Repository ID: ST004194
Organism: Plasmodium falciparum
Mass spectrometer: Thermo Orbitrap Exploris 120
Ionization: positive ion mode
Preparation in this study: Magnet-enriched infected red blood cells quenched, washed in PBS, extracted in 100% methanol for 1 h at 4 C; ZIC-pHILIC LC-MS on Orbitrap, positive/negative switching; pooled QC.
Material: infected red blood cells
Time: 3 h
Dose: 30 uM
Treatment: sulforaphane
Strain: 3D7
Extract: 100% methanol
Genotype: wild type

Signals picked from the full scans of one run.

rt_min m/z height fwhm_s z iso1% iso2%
8.89 894.420 7.1e5 14 1 49 -
8.89 857.379 4.1e5 16 - - -
8.89 453.377 2.7e5 27 - - -
8.89 206.102 2.6e5 14 - - -
8.89 158.096 2.2e5 5 - - -
8.91 70.065 8.5e5 7 - - -
8.91 718.190 4.3e5 8 - - -
8.91 235.689 2.4e5 23 - - -
8.92 138.055 2.3e6 10 1 8 -
8.92 334.161 1.6e6 17 - - -
8.92 133.032 1.4e6 11 - - -
8.92 104.053 7.0e5 11 - - -
8.92 188.105 5.3e5 16 - - -
8.94 428.098 8.4e5 17 - - -
8.94 523.076 6.0e5 7 - - -
8.94 413.276 5.9e5 15 - - -
8.94 172.116 3.3e5 35 - - -
8.94 723.219 2.8e5 11 - - -
8.94 485.070 2.5e5 5 - - -
8.94 559.334 2.5e5 14 - - -
8.95 187.103 3.5e5 12 - - -
8.95 435.330 2.8e5 8 - - -
8.97 698.202 8.4e5 25 1 19 -
8.97 279.093 3.6e5 40 - - -
8.97 179.035 3.1e5 7 - - -
8.97 992.215 2.7e5 20 - - -
8.97 335.164 2.6e5 14 - - -
8.98 188.071 2.3e6 5 - - -
8.98 148.097 4.1e5 14 - - -
8.98 468.093 2.3e5 15 - - -
9.00 245.059 3.9e5 18 - - -
9.01 119.052 5.0e5 56 - - -
9.01 187.114 3.7e5 13 - - -
9.01 205.118 3.3e5 16 - - -
9.01 446.225 3.3e5 13 - - -
9.01 477.332 2.7e5 16 - - -
9.01 981.221 2.6e5 12 - - -
9.01 570.459 2.2e5 27 - - -
9.03 490.114 6.5e5 14 - - -
9.03 485.169 6.4e5 6 - - -
